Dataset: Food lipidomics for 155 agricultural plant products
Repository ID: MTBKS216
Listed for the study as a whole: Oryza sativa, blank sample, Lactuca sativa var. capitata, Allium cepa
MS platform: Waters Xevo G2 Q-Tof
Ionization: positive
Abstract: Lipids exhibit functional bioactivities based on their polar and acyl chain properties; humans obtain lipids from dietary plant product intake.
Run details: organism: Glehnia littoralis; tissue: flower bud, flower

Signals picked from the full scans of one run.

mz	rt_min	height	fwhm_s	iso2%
199.170	10.25	4.1e2	3	-
190.958	10.26	8.5e2	7	-
887.835	10.26	4.5e2	1	-
1389.306	10.26	3.8e2	3	-
1089.982	10.26	2.6e2	2	-
794.765	10.26	5.7e2	3	-
940.841	10.26	3.9e2	3	-
951.846	10.26	3.6e2	2	-
926.879	10.26	3.5e2	2	-
1389.284	10.26	3.2e2	3	-
1013.910	10.27	9.4e2	2	-
1014.929	10.27	7.6e2	5	-
950.817	10.27	5.8e2	5	-
977.861	10.27	4.6e2	3	-
1390.261	10.27	3.3e2	2	-
930.841	10.27	2.6e2	2	-
1157.026	10.27	1.5e3	3	-
714.497	10.27	6.2e2	2	-
940.828	10.27	4.7e2	3	-
1159.973	10.27	3.9e2	4	-
976.907	10.27	1.4e3	2	-
692.524	10.27	5.1e2	2	-
167.043	10.27	4.8e2	3	-
147.932	10.28	1.2e3	11	-
392.290	10.28	6.6e2	1	-
721.466	10.28	5.4e2	2	-
974.896	10.28	1.7e3	4	-
937.882	10.28	6.2e2	4	-
427.372	10.28	5.5e2	3	-
717.529	10.28	3.1e2	2	-
1016.880	10.28	2.8e2	2	-
758.553	10.29	7.4e2	1	-
1196.045	10.29	7.4e2	5	-
977.936	10.29	6.2e2	2	-
978.855	10.29	3.7e2	2	-
928.881	10.29	3.7e2	2	-
1513.455	10.29	3.5e2	2	-
1198.041	10.29	2.5e2	4	-
690.506	10.29	1.4e3	10	-
944.856	10.29	6.2e2	1	-
114.093	10.29	5.4e2	3	-
939.821	10.29	5.1e2	3	-
946.901	10.29	3.9e2	2	-
872.575	10.29	2.8e2	3	-
898.795	10.30	7.2e2	2	-
1012.929	10.30	6.4e2	5	-
986.924	10.30	2.6e2	2	-
1222.055	10.30	6.6e2	2	-
1012.913	10.30	5.3e2	3	-
151.122	10.30	4.0e2	4	-
1129.013	10.30	3.7e2	7	-
1197.072	10.31	9.0e2	2	-
1003.849	10.31	3.3e2	7	-
130.051	10.31	3.2e2	3	-
391.284	10.31	1.9e3	34	-
170.130	10.31	1.3e3	19	-
188.959	10.31	8.7e2	10	-
1039.953	10.31	8.5e2	3	-
691.501	10.31	6.7e2	2	-
782.565	10.31	4.9e2	2	-
760.587	10.31	2.8e2	3	-
219.174	10.31	2.8e2	7	-
905.808	10.31	2.7e2	3	-
986.910	10.31	7.8e2	2	-
967.889	10.31	5.6e2	6	-
990.935	10.31	4.2e2	5	-
1196.076	10.31	3.3e2	5	-
911.842	10.31	2.9e2	5	-
989.932	10.31	2.6e2	2	-
975.905	10.32	1.6e3	8	-
125.110	10.32	5.5e2	3	-
758.562	10.32	4.3e2	9	-
1018.928	10.32	3.3e2	13	-
1447.358	10.32	3.1e2	2	-
871.594	10.32	2.5e2	3	-
1223.082	10.33	8.3e2	5	-
1040.930	10.33	7.8e2	5	-
427.378	10.33	6.3e2	11	-
171.148	10.33	5.3e2	7	-
940.841	10.33	5.2e2	3	-
1041.949	10.34	6.3e2	3	-
1005.933	10.34	4.2e2	3	-
898.778	10.35	1.4e3	3	-
904.825	10.35	7.8e2	4	-
714.500	10.35	6.1e2	9	-
575.504	10.35	2.8e2	3	-
896.755	10.35	2.5e2	4	-
1092.000	10.36	8.4e2	9	-
1039.938	10.36	5.1e2	4	-
1186.010	10.36	5.0e2	7	-
419.315	10.36	4.0e2	5	-
217.043	10.36	2.9e2	5	-
1016.925	10.37	6.7e2	5	-
1040.954	10.37	5.9e2	7	-
118.090	10.37	4.2e2	4	-
939.808	10.37	3.8e2	6	-
928.881	10.37	2.8e2	4	-
1224.086	10.38	6.6e2	5	-
715.523	10.38	3.1e2	5	-
1050.958	10.38	2.7e2	3	-
1077.967	10.39	5.0e2	11	-
427.365	10.39	3.7e2	5	-
1222.077	10.40	5.2e2	9	-
1076.934	10.40	3.5e2	5	-
922.880	10.40	2.7e2	7	-
1078.993	10.40	2.6e2	3	-
1035.953	10.40	2.5e2	8	-
1004.931	10.41	1.3e3	7	-
966.842	10.41	1.3e3	5	-
904.837	10.41	4.6e2	6	-
151.126	10.41	3.6e2	8	-
1031.986	10.41	2.8e2	4	-
965.853	10.41	1.8e3	12	-
981.829	10.41	7.2e2	7	-
875.778	10.41	3.7e2	4	-
1076.969	10.42	1.2e3	10	-
1034.932	10.42	6.1e2	6	-
876.798	10.42	3.8e2	9	-
1051.959	10.42	3.6e2	4	-
926.875	10.44	1.5e3	5	-
1076.987	10.44	9.8e2	9	-
1090.994	10.44	6.4e2	9	-
1058.962	10.44	6.1e2	8	-
129.103	10.44	5.7e2	7	-
392.287	10.44	4.5e2	12	-
717.518	10.44	4.4e2	9	-
1205.052	10.44	3.8e2	7	-
966.852	10.45	1.3e3	9	-
926.850	10.45	5.5e2	7	-
990.917	10.45	5.0e2	5	-
992.886	10.45	4.9e2	6	-
922.856	10.45	4.7e2	5	-
1030.948	10.47	1.1e3	8	-
718.541	10.47	8.4e2	8	-
887.834	10.47	7.6e2	6	-
1057.929	10.47	4.7e2	4	-
930.855	10.47	3.8e2	5	-
217.051	10.47	2.8e2	7	-
1031.935	10.48	1.2e3	6	-
991.903	10.48	7.5e2	6	-
923.874	10.48	6.6e2	5	-
1042.945	10.48	5.5e2	6	-
1062.956	10.48	3.7e2	7	-
692.528	10.48	3.2e2	6	-
575.516	10.48	3.1e2	9	-
1056.967	10.50	8.0e2	7	-
155.117	10.50	5.4e2	6	-
1049.038	10.50	3.2e2	5	-
900.800	10.51	9.9e2	5	-
716.517	10.51	7.5e2	12	-
158.153	10.51	5.6e2	3	-
903.809	10.51	5.4e2	11	-
1050.018	10.51	3.2e2	11	-
1015.954	10.52	1.2e3	5	-
1056.946	10.52	1.1e3	10	-
1102.984	10.52	7.4e2	6	-
1117.020	10.52	6.3e2	6	-
170.129	10.53	9.5e2	5	-
1013.949	10.53	7.5e2	4	-
1000.921	10.53	4.8e2	2	-
1007.838	10.53	4.5e2	3	-
991.859	10.54	9.4e2	11	-
1103.974	10.54	4.6e2	5	-
279.158	10.54	3.8e2	13	-
118.085	10.54	3.2e2	11	-
1131.018	10.55	1.1e3	6	-
1132.039	10.55	1.0e3	6	-
948.881	10.55	1.0e3	8	-
716.533	10.55	9.6e2	4	-
902.794	10.55	9.4e2	5	-
149.930	10.55	8.6e2	8	-
114.090	10.55	2.9e2	8	-
1219.050	10.55	2.7e2	6	-
692.515	10.56	5.4e2	12	-
199.159	10.56	4.0e2	5	-
129.107	10.56	3.4e2	5	-
301.222	10.57	4.1e2	12	-
1057.974	10.57	3.0e2	3	-
900.813	10.59	1.9e3	4	-
949.895	10.59	9.0e2	10	-
1160.032	10.59	3.6e2	5	-
1026.928	10.60	3.4e2	8	-
137.105	10.60	2.7e2	5	-
1068.984	10.60	2.6e2	6	-
943.829	10.60	2.6e2	7	-
1125.047	10.61	7.4e2	3	43
1040.962	10.61	5.0e2	6	-
1198.085	10.61	3.7e2	3	-
912.869	10.62	4.4e2	6	-
699.499	10.62	3.0e2	2	-
1053.957	10.62	1.7e3	6	-
147.933	10.62	1.2e3	2	-
190.958	10.62	1.0e3	12	-
758.559	10.62	5.0e2	5	-
1056.990	10.62	3.4e2	5	-
691.494	10.62	3.3e2	4	-
1143.037	10.62	3.1e2	2	-
1159.038	10.62	1.0e3	9	-
188.956	10.62	1.0e3	2	-
1199.060	10.62	6.4e2	4	-
977.916	10.62	5.0e2	4	-
207.163	10.62	4.2e2	1	-
1018.860	10.62	3.8e2	3	-
719.546	10.62	2.7e2	3	-
1053.011	10.63	6.1e2	2	-
990.895	10.63	4.9e2	1	-
129.101	10.63	4.7e2	4	-
128.110	10.63	4.3e2	3	-
167.038	10.63	3.7e2	12	-
1220.035	10.63	2.9e2	3	-
936.913	10.63	2.6e2	5	-
900.803	10.63	1.7e3	5	-
1015.941	10.63	1.2e3	6	-
903.822	10.63	6.3e2	5	-
1162.011	10.63	3.2e2	3	-
690.507	10.64	8.0e2	8	-
1198.044	10.64	5.2e2	1	-
1126.072	10.64	4.4e2	1	-
937.887	10.64	2.9e2	3	-
977.932	10.64	4.4e2	2	-
876.803	10.64	4.4e2	2	-
944.838	10.65	2.9e2	2	-
149.025	10.65	1.2e3	28	-
1018.935	10.65	4.6e2	2	-
904.811	10.65	4.2e2	2	-
1200.080	10.66	4.7e2	3	-
1053.939	10.66	6.7e2	2	-
199.168	10.66	4.3e2	2	-
183.147	10.66	4.3e2	2	-
128.105	10.66	2.8e2	2	-
125.107	10.66	6.9e2	3	-
1042.957	10.66	6.3e2	2	-
936.886	10.66	4.0e2	1	-
903.811	10.67	7.8e2	1	-
898.793	10.67	5.5e2	3	-
301.220	10.67	5.0e2	1	-
690.518	10.67	4.9e2	2	-
1160.066	10.67	4.7e2	2	-
1016.949	10.67	1.7e3	7	-
1183.089	10.67	1.0e3	2	-
977.925	10.67	6.6e2	4	-
118.088	10.67	4.2e2	3	-
716.521	10.68	7.8e2	3	-
977.870	10.68	3.7e2	2	-
167.033	10.68	3.2e2	3	-
170.130	10.68	9.7e2	3	-
427.385	10.68	5.5e2	1	-
943.841	10.68	4.2e2	1	-
1041.970	10.68	4.1e2	2	-
898.778	10.68	4.0e2	6	-
1186.093	10.68	4.0e2	3	-
1053.955	10.68	3.3e2	1	-
990.942	10.68	3.2e2	3	-
338.343	10.68	3.2e2	1	-
937.899	10.69	1.1e3	2	-
980.859	10.69	5.2e2	1	-
1199.063	10.69	3.8e2	3	-
782.574	10.69	3.3e2	7	-
989.947	10.69	2.8e2	2	-
142.123	10.69	2.5e2	3	-
714.503	10.69	7.3e2	3	-
183.152	10.69	4.2e2	3	-
979.869	10.70	9.2e2	3	-
1224.082	10.70	7.0e2	4	-
128.108	10.70	5.9e2	2	-
758.568	10.70	5.4e2	2	-
695.469	10.70	4.8e2	3	-
1044.953	10.70	4.0e2	3	-
1043.933	10.70	3.3e2	1	-
575.500	10.70	2.8e2	3	-
1105.039	10.70	2.7e2	3	-
899.780	10.70	2.6e2	3	-
1042.974	10.70	4.7e2	4	-
207.160	10.70	3.8e2	3	-
1129.054	10.70	2.8e2	2	-
988.955	10.70	2.7e2	2	-
1002.937	10.70	1.5e3	1	-
1185.071	10.70	1.1e3	3	-
1013.944	10.70	7.7e2	2	-
392.285	10.70	5.3e2	4	-
1042.996	10.70	2.7e2	2	-
902.817	10.71	1.3e3	5	-
188.958	10.71	8.5e2	20	-
1014.928	10.71	3.7e2	2	-
1018.966	10.71	3.6e2	3	-
114.089	10.71	3.6e2	2	-
167.038	10.71	2.6e2	2	-
1185.056	10.71	1.2e3	5	-
926.875	10.71	5.6e2	3	-
1215.931	10.71	5.2e2	2	-
1226.076	10.71	3.8e2	5	-
1004.965	10.71	3.3e2	3	-
902.802	10.72	1.0e3	2	-
1159.059	10.72	6.3e2	1	-
1217.953	10.72	5.7e2	2	-
151.124	10.72	4.6e2	2	-
1043.965	10.72	4.4e2	3	-
199.174	10.72	4.3e2	1	-
207.149	10.72	3.9e2	2	-
941.839	10.72	3.5e2	2	-
1186.038	10.72	3.2e2	2	-
1129.031	10.72	3.0e2	2	-
1447.369	10.72	4.6e2	3	-
1090.992	10.72	4.0e2	3	-
715.522	10.72	4.0e2	3	-
219.182	10.72	3.4e2	2	-
981.864	10.72	2.7e2	2	-
976.938	10.73	1.4e3	3	-
692.518	10.73	6.7e2	2	-
129.102	10.73	6.0e2	5	-
871.565	10.73	4.9e2	1	-
301.224	10.73	3.5e2	3	-
170.127	10.73	1.6e3	4	-
936.895	10.73	7.9e2	5	-
758.574	10.73	6.4e2	2	-
988.908	10.73	3.8e2	3	-
183.145	10.73	2.7e2	4	-
690.502	10.74	1.5e3	5	-
149.931	10.74	9.8e2	13	-
1224.064	10.74	4.7e2	2	-
155.121	10.74	2.8e2	2	-
1045.964	10.74	2.6e2	6	-
1041.961	10.74	7.5e2	3	-
937.913	10.74	5.6e2	5	-
977.936	10.74	3.8e2	3	-
1188.007	10.74	3.1e2	2	-
217.053	10.74	2.6e2	3	-
111.117	10.74	2.5e2	1	-
1217.941	10.75	3.9e2	3	-
719.552	10.75	3.2e2	1	-
964.915	10.75	1.1e3	2	-
968.888	10.75	6.0e2	2	-
1019.895	10.75	5.6e2	3	-
1020.927	10.75	3.7e2	3	-
207.158	10.75	3.1e2	2	-
903.809	10.76	5.4e2	2	-
899.796	10.76	4.1e2	1	-
1069.704	10.76	3.4e2	1	-
169.131	10.76	7.6e2	3	-
1015.955	10.76	4.2e2	2	-
1216.953	10.76	3.2e2	2	-
209.081	10.76	3.0e2	2	-
1002.933	10.77	1.2e3	4	-
1020.893	10.77	4.9e2	2	-
976.934	10.77	4.7e2	3	-
981.862	10.77	4.1e2	1	-
1032.954	10.77	3.4e2	3	-
822.807	10.77	3.1e2	2	-
717.515	10.77	2.6e2	1	-
716.522	10.77	9.5e2	14	-
190.960	10.77	7.5e2	1	-
1039.934	10.77	5.1e2	2	-
1028.957	10.77	3.7e2	3	-
899.784	10.77	3.5e2	11	-
714.508	10.78	9.3e2	3	-
1042.955	10.78	7.2e2	2	-
1129.052	10.78	6.6e2	3	-
1005.993	10.78	3.1e2	2	-
980.870	10.78	6.0e2	5	-
1224.076	10.78	4.6e2	2	-
1021.912	10.78	4.4e2	2	-
139.124	10.78	4.3e2	7	-
955.888	10.78	3.7e2	2	-
1043.977	10.78	2.6e2	3	-
1038.948	10.78	8.3e2	1	-
1016.963	10.78	5.9e2	2	-
782.587	10.78	5.8e2	1	-
719.539	10.78	2.9e2	1	-
128.109	10.79	6.9e2	2	-
1044.975	10.79	3.9e2	2	-
1033.956	10.79	3.7e2	2	-
155.119	10.79	3.6e2	4	-
1185.101	10.79	3.6e2	1	-
1129.091	10.79	4.7e2	3	-
158.158	10.79	3.8e2	1	-
967.839	10.79	3.0e2	2	-
1031.942	10.79	3.0e2	2	-
871.585	10.79	2.9e2	6	-
993.884	10.79	2.6e2	2	-
717.529	10.80	6.7e2	1	-
904.830	10.80	5.4e2	2	-
125.108	10.80	5.0e2	6	-
301.218	10.80	4.4e2	7	-
184.147	10.80	2.8e2	3	-
149.930	10.80	1.0e3	1	-
170.130	10.80	9.4e2	10	-
1448.362	10.80	2.7e2	2	-
1185.054	10.81	6.2e2	1	-
1044.944	10.81	4.0e2	2	-
715.496	10.81	3.1e2	6	-
419.318	10.81	3.1e2	2	-
1040.936	10.81	2.5e2	3	-
1127.086	10.81	6.3e2	1	-
977.914	10.81	3.9e2	1	-
1080.989	10.81	3.1e2	4	-
1226.096	10.81	2.6e2	1	-
993.869	10.82	7.4e2	2	-
902.801	10.82	7.4e2	3	-
183.151	10.82	5.3e2	9	-
195.127	10.82	3.2e2	3	-
